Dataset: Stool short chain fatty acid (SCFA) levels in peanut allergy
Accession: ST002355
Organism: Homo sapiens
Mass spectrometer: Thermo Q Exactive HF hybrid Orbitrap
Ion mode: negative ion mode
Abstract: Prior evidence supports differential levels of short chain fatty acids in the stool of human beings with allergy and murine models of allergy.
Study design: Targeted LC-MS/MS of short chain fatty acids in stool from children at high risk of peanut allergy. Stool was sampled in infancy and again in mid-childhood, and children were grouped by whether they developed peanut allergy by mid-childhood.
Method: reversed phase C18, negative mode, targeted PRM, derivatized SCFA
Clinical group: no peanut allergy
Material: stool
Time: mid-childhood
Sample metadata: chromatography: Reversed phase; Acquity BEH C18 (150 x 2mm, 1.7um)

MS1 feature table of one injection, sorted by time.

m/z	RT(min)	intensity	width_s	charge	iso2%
474.955	5.75	1.6e4	4	-	-
495.847	5.75	1.2e4	5	-	-
360.132	5.76	2.3e4	3	-	-
432.140	5.76	2.1e4	6	-	-
401.132	5.76	2.1e4	5	-	-
389.122	5.77	2.6e4	4	-	-
289.024	5.77	2.3e4	2	-	-
225.007	5.77	2.3e4	1	-	-
497.000	5.77	1.8e4	3	-	-
390.051	5.77	1.7e4	2	-	-
437.849	5.77	1.5e4	2	-	-
266.079	5.77	1.5e4	4	-	-
294.970	5.77	1.4e4	8	-	-
336.103	5.77	1.2e4	4	-	-
155.031	5.77	1.0e4	7	-	-
383.006	5.77	2.6e4	3	-	-
161.035	5.77	1.8e4	3	-	-
382.057	5.77	1.7e4	3	-	-
401.926	5.77	1.7e4	10	-	-
385.940	5.77	1.6e4	5	-	-
279.955	5.77	1.5e4	19	-	-
456.041	5.77	1.3e4	3	-	-
331.092	5.77	2.9e4	3	-	-
321.904	5.77	1.4e4	16	-	-
428.109	5.77	1.3e4	3	-	-
405.877	5.77	1.3e4	5	-	-
176.046	5.77	1.3e4	6	-	-
300.997	5.77	1.2e4	3	-	-
324.883	5.77	1.1e4	3	-	-
159.065	5.77	1.0e4	48	-	-
320.891	5.77	1.0e4	4	-	-
234.158	5.77	8.8e3	6	-	-
309.870	5.78	1.8e4	3	-	-
286.909	5.78	1.7e4	68	-	-
462.879	5.78	1.3e4	37	-	-
263.048	5.78	1.0e4	2	-	-
222.962	5.78	9.3e3	12	-	-
351.901	5.78	9.0e3	16	-	-
277.877	5.78	1.3e4	67	-	-
165.019	5.78	1.2e4	8	-	-
367.907	5.78	1.2e4	4	-	-
425.099	5.78	1.2e4	2	-	-
182.921	5.78	9.9e3	4	-	-
308.917	5.79	2.2e4	182	-	-
181.937	5.79	1.2e4	11	-	-
180.912	5.79	9.8e3	5	-	-
176.817	5.80	2.3e4	25	-	-
256.038	5.80	1.9e4	3	-	-
181.917	5.80	1.3e4	28	-	-
226.927	5.80	1.3e4	2	-	-
398.887	5.80	1.1e4	3	-	-
389.892	5.80	9.2e3	4	-	-
382.090	5.80	3.0e4	3	-	-
429.204	5.80	1.9e4	3	-	-
366.931	5.80	9.5e3	16	-	-
156.894	5.80	9.0e3	64	-	-
153.981	5.80	7.2e3	4	-	-
203.328	5.80	7.1e3	1	-	-
464.167	5.81	1.8e4	2	-	-
437.148	5.81	1.3e4	3	-	-
207.919	5.81	1.2e4	65	-	-
424.819	5.81	1.0e4	64	-	-
239.123	5.81	8.1e3	17	-	-
166.014	5.81	7.8e3	6	-	-
183.913	5.81	7.3e3	4	-	-
355.894	5.81	6.3e3	25	-	-
292.946	5.81	2.7e4	7	-	-
190.888	5.81	1.0e4	65	-	-
185.081	5.81	9.6e3	64	-	-
168.920	5.81	8.7e3	9	-	-
241.892	5.81	8.4e3	46	-	-
156.915	5.81	7.8e3	9	-	-
174.914	5.82	2.7e4	7	-	-
235.861	5.82	1.5e4	6	-	-
324.859	5.82	8.6e3	14	-	-
192.971	5.82	7.8e3	24	-	-
323.901	5.82	7.2e3	10	-	-
161.893	5.82	6.9e3	3	-	-
156.987	5.82	5.0e3	2	-	-
273.924	5.82	1.2e4	4	-	-
244.940	5.82	9.9e3	36	-	-
323.938	5.82	9.7e3	8	-	-
339.909	5.82	9.3e3	9	-	-
218.970	5.82	9.0e3	29	-	-
184.889	5.82	7.6e3	16	-	-
350.859	5.82	7.4e3	43	-	-
324.943	5.82	7.0e3	62	-	-
294.943	5.82	5.9e3	2	-	-
275.982	5.82	5.0e3	2	-	-
182.921	5.83	1.7e4	2	-	-
165.055	5.83	1.1e4	3	-	-
197.028	5.83	2.4e4	2	-	-
214.892	5.83	1.2e4	11	-	-
320.904	5.83	1.0e4	52	-	-
402.899	5.83	9.3e3	35	-	-
177.952	5.83	6.5e3	4	-	-
489.830	5.83	6.5e3	31	-	-
327.860	5.83	5.4e3	7	-	-
180.812	5.84	8.7e3	7	-	-
166.943	5.84	7.8e3	19	-	-
225.062	5.84	6.2e3	21	-	-
295.906	5.84	6.1e3	2	-	-
191.931	5.84	1.2e4	55	-	-
199.899	5.84	8.7e3	2	-	-
164.895	5.84	6.1e3	21	-	-
282.074	5.84	6.1e3	3	-	-
377.858	5.84	6.1e3	20	-	-
355.856	5.84	5.8e3	6	-	-
222.919	5.84	5.6e3	8	-	-
237.898	5.84	5.1e3	9	-	-
377.844	5.84	7.6e3	6	-	-
196.885	5.84	6.9e3	43	-	-
317.892	5.84	6.6e3	4	-	-
185.916	5.84	5.3e3	6	-	-
332.933	5.84	5.1e3	9	-	-
256.937	5.84	5.0e3	3	-	-
250.047	5.85	8.3e3	2	-	-
216.937	5.85	6.3e3	24	-	-
237.908	5.85	5.5e3	4	-	-
197.923	5.85	8.9e3	39	-	-
161.893	5.85	5.6e3	23	-	-
237.956	5.85	5.5e3	6	-	-
250.884	5.85	4.9e3	5	-	-
245.161	5.86	1.1e4	50	-	-
207.984	5.86	6.7e3	43	-	-
345.865	5.86	6.3e3	2	-	-
165.930	5.86	5.2e3	2	-	-
334.881	5.86	4.9e3	3	-	-
282.950	5.86	1.3e4	15	-	-
159.893	5.86	9.2e3	47	-	-
366.888	5.86	8.2e3	3	-	-
247.963	5.86	7.0e3	43	-	-
458.862	5.86	6.2e3	5	-	-
249.031	5.86	6.0e3	9	-	-
308.907	5.86	5.7e3	37	-	-
154.946	5.86	5.5e3	3	-	-
403.879	5.87	1.4e4	92	-	-
278.971	5.87	7.0e3	8	-	-
171.019	5.87	6.7e3	14	-	-
396.882	5.87	6.6e3	51	-	-
234.934	5.87	6.1e3	61	-	-
222.906	5.87	6.1e3	12	-	-
267.848	5.87	5.9e3	8	-	-
395.962	5.87	5.3e3	3	-	-
392.847	5.87	5.2e3	6	-	-
408.153	5.87	4.9e3	1	-	-
215.010	5.87	2.3e4	1	-	-
182.921	5.87	1.3e4	3	-	-
171.102	5.87	7.1e3	53	-	-
280.939	5.87	5.7e3	7	-	-
350.988	5.87	5.0e3	2	-	-
199.899	5.88	9.4e3	3	-	-
324.909	5.88	5.8e3	6	-	-
348.990	5.88	5.7e3	3	-	-
336.891	5.88	5.6e3	2	-	-
178.994	5.88	5.3e3	9	-	-
288.076	5.88	2.8e4	3	-	-
320.087	5.88	1.4e4	3	-	-
366.092	5.88	9.1e3	3	-	-
359.853	5.88	5.0e3	7	-	-
453.927	5.88	4.9e3	3	-	-
290.073	5.88	9.1e3	3	-	-
390.893	5.88	6.0e3	30	-	-
224.883	5.88	5.4e3	7	-	-
207.051	5.88	5.2e3	6	-	-
380.140	5.89	1.0e4	2	-	-
333.895	5.89	5.9e3	2	-	-
204.937	5.89	5.4e3	2	-	-
399.920	5.89	1.6e4	68	-	-
366.888	5.89	7.4e3	7	-	-
339.912	5.89	7.0e3	5	-	-
160.915	5.89	5.1e3	6	-	-
356.925	5.89	5.0e3	6	-	-
369.906	5.90	1.3e4	9	-	-
154.927	5.90	6.6e3	50	-	-
196.943	5.90	6.4e3	4	-	-
158.014	5.90	5.5e3	8	-	-
441.893	5.90	5.5e3	5	-	-
316.875	5.91	1.0e4	27	-	-
365.903	5.91	5.8e3	6	-	-
294.074	5.91	5.3e3	3	-	-
272.945	5.91	5.2e3	11	-	-
236.912	5.91	5.1e3	8	-	-
287.913	5.91	5.1e3	3	-	-
481.877	5.91	5.1e3	5	-	-
170.870	5.91	7.9e3	12	-	-
443.832	5.91	6.9e3	26	-	-
231.955	5.91	6.6e3	10	-	-
288.915	5.91	6.0e3	2	-	-
492.806	5.91	5.0e3	10	-	-
199.921	5.91	5.0e3	8	-	-
166.014	5.92	6.8e3	2	-	-
382.912	5.92	4.8e3	3	-	-
205.839	5.92	1.1e4	14	-	-
180.812	5.92	8.6e3	9	-	-
384.875	5.92	7.4e3	45	-	-
229.937	5.92	7.0e3	63	-	-
315.864	5.92	6.6e3	8	-	-
207.878	5.92	5.6e3	6	-	-
401.132	5.92	4.9e3	2	-	-
189.889	5.92	4.9e3	11	-	-
207.836	5.93	1.3e4	12	-	-
180.930	5.93	9.6e3	3	-	-
182.921	5.93	1.1e4	3	-	-
283.947	5.93	7.8e3	32	-	-
270.949	5.93	6.5e3	31	-	-
199.899	5.94	1.0e4	3	-	-
174.913	5.94	1.1e4	2	-	-
219.931	5.94	8.5e3	20	-	-
265.851	5.94	7.9e3	14	-	-
340.098	5.94	5.4e3	2	-	-
207.012	5.94	5.4e3	1	-	-
483.855	5.95	5.0e3	3	-	-
235.860	5.95	4.9e3	2	-	-
337.080	5.95	2.2e4	3	-	-
354.070	5.95	2.2e4	3	-	-
294.093	5.95	7.3e3	3	-	-
199.936	5.96	1.7e4	78	-	-
189.132	5.96	9.5e3	3	-	-
214.948	5.96	6.8e3	61	-	-
416.242	5.96	5.7e3	2	-	-
162.982	5.96	5.3e3	3	-	-
317.893	5.96	6.5e3	25	-	-
405.067	5.96	6.4e3	2	-	-
200.997	5.97	2.6e4	4	-	-
450.164	5.97	6.0e3	2	-	-
434.874	5.97	4.9e3	7	-	-
271.925	5.97	4.8e3	11	-	-
333.896	5.97	6.2e3	3	-	-
303.932	5.97	5.9e3	12	-	-
294.915	5.97	5.4e3	9	-	-
283.954	5.97	5.3e3	3	-	-
248.891	5.98	5.1e3	2	-	-
235.861	5.98	1.3e4	4	-	-
180.929	5.98	1.2e4	5	-	-
199.899	5.98	1.1e4	3	-	-
272.955	5.98	8.7e3	24	-	-
228.964	5.98	6.8e3	62	-	-
166.014	5.98	6.6e3	7	-	-
207.877	5.98	6.3e3	5	-	-
174.914	5.99	2.6e4	5	-	-
182.921	5.99	1.2e4	5	-	-
242.876	5.99	6.6e3	12	-	-
482.878	5.99	5.3e3	7	-	-
354.897	5.99	5.1e3	3	-	-
276.922	5.99	5.1e3	4	-	-
475.860	5.99	5.0e3	3	-	-
481.877	6.00	4.9e3	3	-	-
215.010	6.01	2.4e4	1	-	-
287.906	6.01	9.7e3	22	-	-
240.925	6.01	5.6e3	6	-	-
415.867	6.01	5.1e3	3	-	-
395.962	6.01	5.0e3	6	-	-
294.985	6.01	1.7e4	66	-	-
265.890	6.01	1.6e4	67	-	-
199.899	6.01	1.2e4	1	-	-
360.132	6.01	1.1e4	3	-	-
364.016	6.01	7.7e3	5	-	-
441.893	6.01	6.0e3	12	-	-
224.883	6.01	6.0e3	6	-	-
259.920	6.01	5.8e3	12	-	-
334.881	6.01	5.3e3	15	-	-
357.085	6.02	1.9e4	3	-	-
285.086	6.02	9.9e3	5	-	-
323.066	6.02	8.2e3	5	-	-
420.860	6.02	6.9e3	23	-	-
216.966	6.02	6.7e3	27	-	-
343.894	6.02	6.2e3	42	-	-
244.960	6.02	5.6e3	6	-	-
244.888	6.02	5.5e3	11	-	-
207.976	6.02	5.0e3	15	-	-
172.867	6.02	4.9e3	3	-	-
254.927	6.02	4.9e3	7	-	-
286.093	6.02	8.2e3	5	-	-
339.912	6.02	7.1e3	32	-	-
168.923	6.02	6.8e3	20	-	-
284.932	6.02	6.3e3	9	-	-
406.137	6.02	5.5e3	2	-	-
422.945	6.02	5.1e3	8	-	-
468.898	6.02	5.0e3	2	-	-
222.052	6.02	1.1e4	5	-	-
433.837	6.02	5.5e3	2	-	-
324.909	6.02	5.2e3	22	-	-
194.966	6.02	4.9e3	2	-	-
336.168	6.03	2.2e4	2	-	-
265.131	6.03	5.4e3	2	-	-
366.013	6.03	6.9e3	5	-	-
160.915	6.03	6.0e3	4	-	-
184.950	6.03	5.6e3	3	-	-
365.903	6.03	5.2e3	4	-	-
466.070	6.04	1.6e4	4	-	-
388.054	6.04	1.2e4	3	-	-
383.006	6.04	1.2e4	3	-	-
460.053	6.04	8.6e3	4	-	-
199.899	6.04	7.3e3	2	-	-
271.902	6.04	5.8e3	10	-	-
182.921	6.04	1.4e4	3	-	-
352.077	6.04	1.1e4	3	-	-
450.994	6.04	5.7e3	3	-	-
226.110	6.04	4.9e3	4	-	-
236.912	6.05	6.4e3	6	-	-
460.858	6.05	6.2e3	3	-	-
393.190	6.05	5.2e3	2	-	-
174.997	6.05	2.5e4	7	-	-
377.844	6.05	5.3e3	8	-	-
293.885	6.06	1.4e4	66	-	-
365.889	6.06	1.0e4	2	-	-
221.903	6.06	9.1e3	44	-	-
243.011	6.06	7.9e3	22	-	-
355.856	6.06	6.3e3	9	-	-
153.981	6.06	5.2e3	5	-	-
392.847	6.06	4.9e3	8	-	-
380.923	6.06	5.9e3	18	-	-
183.913	6.06	5.1e3	9	-	-
356.924	6.06	5.0e3	4	-	-
199.899	6.06	1.0e4	2	-	-
305.074	6.06	6.3e3	2	-	-
240.925	6.06	5.2e3	7	-	-
332.932	6.07	6.0e3	2	-	-
280.939	6.07	5.8e3	10	-	-
322.152	6.07	5.1e3	2	-	-
294.074	6.07	8.4e3	3	-	-
240.994	6.07	6.3e3	3	-	-
366.888	6.07	5.4e3	2	-	-
173.118	6.07	5.1e3	8	-	-
237.898	6.08	5.1e3	13	-	-
307.105	6.08	1.5e4	3	-	-
375.844	6.08	1.1e4	61	-	-
333.895	6.08	6.2e3	17	-	-
267.887	6.09	5.8e3	24	-	-
193.932	6.09	5.8e3	11	-	-
266.079	6.09	2.0e4	4	-	-
263.150	6.09	9.7e3	37	-	-
363.876	6.09	5.4e3	1	-	-
295.882	6.09	5.3e3	6	-	-
416.847	6.09	5.3e3	7	-	-
249.905	6.09	6.7e3	61	-	-
301.942	6.09	6.2e3	2	-	-
234.953	6.09	5.8e3	1	-	-
165.930	6.09	5.0e3	18	-	-
174.915	6.10	2.1e4	5	-	-
182.921	6.10	1.3e4	2	-	-
323.100	6.10	7.4e3	4	-	-
180.813	6.10	6.2e3	16	-	-
256.937	6.10	5.7e3	18	-	-
219.950	6.10	5.1e3	6	-	-
208.072	6.10	5.0e3	17	-	-
263.890	6.10	4.9e3	4	-	-
215.868	6.11	2.6e4	62	-	-
153.996	6.11	1.5e4	3	-	-
261.135	6.11	9.8e3	11	-	-
291.074	6.11	7.3e3	4	-	-
411.855	6.11	6.4e3	26	-	-
259.919	6.11	5.6e3	3	-	-
276.922	6.11	5.1e3	9	-	-
287.913	6.11	4.9e3	11	-	-
217.865	6.11	1.8e4	64	-	-
421.135	6.11	9.6e3	2	-	-
242.875	6.11	8.1e3	14	-	-
382.220	6.11	7.2e3	2	-	-
415.867	6.11	6.0e3	25	-	-
323.939	6.11	5.5e3	13	-	-
300.920	6.11	5.4e3	3	-	-
365.903	6.11	5.4e3	3	-	-
298.888	6.11	5.3e3	6	-	-
468.897	6.11	5.3e3	4	-	-
322.914	6.11	5.0e3	4	-	-
389.124	6.12	1.4e4	3	-	-
255.951	6.12	1.4e4	67	-	-
469.914	6.12	6.8e3	31	-	-
168.920	6.12	5.9e3	10	-	-
182.921	6.12	1.3e4	2	-	-
166.926	6.12	1.2e4	43	-	-
416.143	6.12	1.1e4	3	-	-
294.915	6.13	5.2e3	7	-	-
363.889	6.13	5.1e3	2	-	-
433.837	6.13	4.8e3	9	-	-
296.089	6.13	1.5e4	4	-	-
377.136	6.13	7.4e3	2	-	-
174.915	6.14	2.0e4	2	-	-
174.998	6.14	1.8e4	1	-	-
384.863	6.14	6.4e3	57	-	-
174.914	6.15	2.2e4	4	-	-
366.888	6.15	5.5e3	7	-	-
204.937	6.15	6.3e3	5	-	-
220.913	6.15	5.4e3	7	-	-
196.943	6.15	5.3e3	3	-	-
395.962	6.15	5.1e3	5	-	-
198.922	6.15	5.1e3	20	-	-
492.806	6.15	4.9e3	7	-	-
199.899	6.16	1.1e4	10	-	-
345.114	6.16	9.9e3	3	-	-
271.925	6.16	5.6e3	9	-	-
206.057	6.17	2.4e4	3	-	-
406.092	6.17	2.1e4	2	-	-
423.008	6.17	1.6e4	3	-	-
470.201	6.17	1.1e4	3	-	-
334.082	6.17	9.9e3	3	-	-
336.168	6.17	9.3e3	2	-	-
465.186	6.17	7.6e3	2	-	-
